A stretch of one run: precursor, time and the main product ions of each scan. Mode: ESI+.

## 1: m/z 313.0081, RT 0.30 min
* (188.0230, 100)
* (197.9518, 78)
* (222.9835, 64)
* (170.0123, 53)
* (154.9418, 38)
* (206.0342, 35)
* (192.0324, 33)
* (172.9524, 32)
* (215.9626, 28)
* (295.0183, 27)

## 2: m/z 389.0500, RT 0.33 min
* (188.0231, 100)
* (170.0126, 43)
* (206.0336, 24)
* (232.0130, 15)
* (98.9754, 10)
* (250.0235, 7)
* (109.9915, 6)
* (97.9914, 6)
* (389.0524, 5)
* (371.0411, 4)

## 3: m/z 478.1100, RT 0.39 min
* (380.1313, 100)
* (151.9840, 19)
* (147.0225, 18)
* (142.0862, 5)
* (247.1407, 5)
* (259.1126, 5)
* (461.5205, 4)
* (112.0764, 4)
* (325.2933, 4)

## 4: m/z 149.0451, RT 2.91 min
* (130.9665, 100)
* (149.0443, 71)
* (89.9401, 69)
* (125.9611, 65)
* (122.0193, 59)
* (107.9504, 51)
* (90.9033, 16)
* (71.9295, 13)
* (132.0041, 12)
* (99.0032, 12)

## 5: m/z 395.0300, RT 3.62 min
* (367.0387, 100)
* (385.0485, 81)
* (368.0422, 13)
* (352.0165, 5)
* (386.0516, 5)

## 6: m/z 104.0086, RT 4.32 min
* (97.0077, 100)
* (78.9972, 32)
* (84.9598, 20)
* (58.0656, 19)
* (60.9869, 17)
* (62.9295, 11)
* (99.0033, 8)
* (56.9653, 6)

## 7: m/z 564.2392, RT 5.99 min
* (503.1874, 100)
* (367.1953, 38)
* (210.9673, 19)
* (154.9416, 15)
* (228.9784, 13)
* (172.9524, 12)
* (504.1911, 11)
* (333.0763, 8)
* (136.9315, 4)
* (192.9578, 4)

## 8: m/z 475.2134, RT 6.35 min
* (475.2141, 100)
* (154.9420, 60)
* (172.9521, 43)
* (210.9687, 33)
* (457.2035, 25)
* (228.9780, 25)
* (136.9316, 23)
* (339.2201, 12)
* (192.9568, 11)
* (190.9628, 9)

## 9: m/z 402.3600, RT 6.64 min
* (283.2629, 100)
* (402.3573, 15)
* (284.2671, 11)

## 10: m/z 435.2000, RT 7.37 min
* (435.2033, 100)
* (169.0263, 40)
* (243.0164, 35)
* (257.0324, 34)
* (183.0319, 27)
* (113.0001, 16)
* (157.0165, 16)
* (140.9846, 15)
* (131.0004, 14)
* (191.0365, 14)

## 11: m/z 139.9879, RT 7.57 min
* (116.9719, 100)
* (57.9352, 18)
* (98.9613, 10)
* (74.0967, 6)
* (139.9879, 5)

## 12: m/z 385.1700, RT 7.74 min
* (385.1674, 100)
* (189.0058, 93)
* (174.9902, 43)
* (140.9846, 34)
* (170.9950, 27)
* (185.0108, 25)
* (211.0266, 24)
* (209.0116, 23)
* (203.0207, 17)
* (169.0157, 17)

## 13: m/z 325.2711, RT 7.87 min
* (325.2711, 100)
* (261.8949, 12)
* (233.9007, 4)
* (127.9427, 3)
* (146.9634, 2)
* (70.0246, 2)

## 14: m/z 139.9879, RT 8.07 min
* (116.9719, 100)
* (57.9352, 17)
* (98.9613, 10)
* (74.0967, 5)
* (139.9879, 5)

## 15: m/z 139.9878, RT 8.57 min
* (116.9719, 100)
* (57.9352, 18)
* (98.9613, 10)
* (74.0967, 8)
* (139.9878, 5)

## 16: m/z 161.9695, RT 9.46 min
* (121.0760, 100)
* (111.9679, 95)
* (54.9666, 77)
* (89.0313, 74)
* (61.0215, 72)
* (55.0682, 66)

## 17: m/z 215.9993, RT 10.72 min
* (87.9771, 100)
* (173.9888, 43)
* (159.9576, 7)
* (66.0606, 6)

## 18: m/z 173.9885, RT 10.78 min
* (118.9675, 100)
* (132.0805, 52)
* (83.8919, 52)
* (151.1497, 52)
* (123.9027, 49)
* (166.0174, 45)
* (66.0056, 42)

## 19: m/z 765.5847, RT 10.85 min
* (765.5845, 100)
* (203.0528, 13)
* (643.2098, 3)
* (322.8315, 3)
* (103.9815, 3)
* (420.8667, 3)
* (668.0953, 3)
* (194.2496, 3)
* (86.0887, 3)
* (175.2259, 3)

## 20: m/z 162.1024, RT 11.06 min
* (162.1025, 100)
* (78.9340, 5)

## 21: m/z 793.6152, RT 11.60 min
* (264.2686, 100)
* (265.2723, 35)
* (252.2678, 11)
* (793.6141, 5)
* (282.2783, 5)

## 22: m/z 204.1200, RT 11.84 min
* (113.9637, 100)
* (112.9667, 44)
* (131.9742, 33)
* (130.9774, 10)
* (154.9901, 9)
* (72.9373, 6)
* (71.9405, 4)
* (122.0714, 4)
* (121.9566, 4)

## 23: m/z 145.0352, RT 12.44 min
* (122.0192, 100)
* (121.9662, 92)
* (62.9295, 14)
* (103.9556, 13)
* (84.9598, 12)
* (126.9554, 9)
* (118.9674, 6)
* (104.0087, 5)
* (97.0076, 4)

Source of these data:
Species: Mus musculus
Instrument: Q Exactive
Preparation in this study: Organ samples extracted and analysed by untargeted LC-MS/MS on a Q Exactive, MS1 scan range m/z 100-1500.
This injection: sex: female; material: brain
Study: ABX 3D Mouse Plates 22-28
Tags: 3DMouse
